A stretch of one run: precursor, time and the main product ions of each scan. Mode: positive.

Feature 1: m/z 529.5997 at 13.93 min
mass_to_charge: [377.225,429.263,483.227,484.216,485.226,492.504,506.178,511.235,512.350,513.304]
I: [85,30,81,37,100,46,31,93,35,34]

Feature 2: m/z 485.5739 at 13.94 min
mass_to_charge: [228.143,228.990,255.143,256.185,375.087,402.249,440.000,441.327,466.435,468.299]
I: [100,62,100,50,56,62,67,88,70,75]

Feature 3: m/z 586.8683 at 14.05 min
mass_to_charge: [290.144,291.156,402.240,403.235,404.238,474.276,475.322,476.313]
I: [57,12,52,15,3,100,29,13]

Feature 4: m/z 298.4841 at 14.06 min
mass_to_charge: [111.866,202.948,213.022,229.178,253.143,261.169,262.278,268.278,278.209,282.209]
I: [34,40,40,32,33,99,100,93,26,31]

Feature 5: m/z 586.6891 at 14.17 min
mass_to_charge: [290.161,291.159,402.264,403.201,474.318,475.264,476.320]
I: [11,3,13,3,100,27,5]

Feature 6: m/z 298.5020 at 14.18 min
mass_to_charge: [115.084,179.178,241.146,252.015,255.240,261.022,261.279,270.300,279.084,281.272]
I: [44,33,40,37,33,86,34,100,42,55]

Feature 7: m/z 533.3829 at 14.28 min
mass_to_charge: [345.220,372.275,373.241,388.190,415.183,431.293,432.284,475.256,492.217,531.338]
I: [12,42,17,13,18,100,18,10,13,55]

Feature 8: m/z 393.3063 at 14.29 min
mass_to_charge: [113.136,149.011,150.017,166.982,255.131,260.181,270.122,279.042,280.077,281.141]
I: [8,100,12,19,9,12,32,54,8,14]

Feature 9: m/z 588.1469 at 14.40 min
mass_to_charge: [290.139,291.112,402.242,403.254,474.333,475.276,476.319,477.303]
I: [15,3,18,4,9,4,100,27]

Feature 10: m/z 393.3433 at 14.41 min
mass_to_charge: [149.017,149.986,166.981,224.153,268.143,269.040,279.103,279.977,281.126,375.207]
I: [100,23,18,18,23,17,51,54,77,28]

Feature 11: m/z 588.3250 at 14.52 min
mass_to_charge: [290.172,372.203,402.249,403.243,474.268,475.280,476.314,477.253,569.338,586.421]
I: [18,6,24,11,29,17,100,20,6,9]

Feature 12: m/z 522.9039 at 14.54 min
mass_to_charge: [270.334,271.322,285.236,298.347,395.144,407.411,465.297,477.224,505.338,506.347]
I: [71,12,7,100,7,9,15,7,10,8]

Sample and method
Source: Fungi
MS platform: amaZon X
Study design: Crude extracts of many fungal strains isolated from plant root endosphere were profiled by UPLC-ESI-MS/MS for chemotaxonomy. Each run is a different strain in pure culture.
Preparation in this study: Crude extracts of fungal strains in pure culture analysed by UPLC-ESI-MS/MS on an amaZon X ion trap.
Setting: root endosphere isolate
Method: UPLC-ESI-MS/MS, amaZon X
Material: crude extract of pure fungal culture
Study: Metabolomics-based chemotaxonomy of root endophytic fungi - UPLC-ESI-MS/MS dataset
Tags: Endophytes, Fungi
Repository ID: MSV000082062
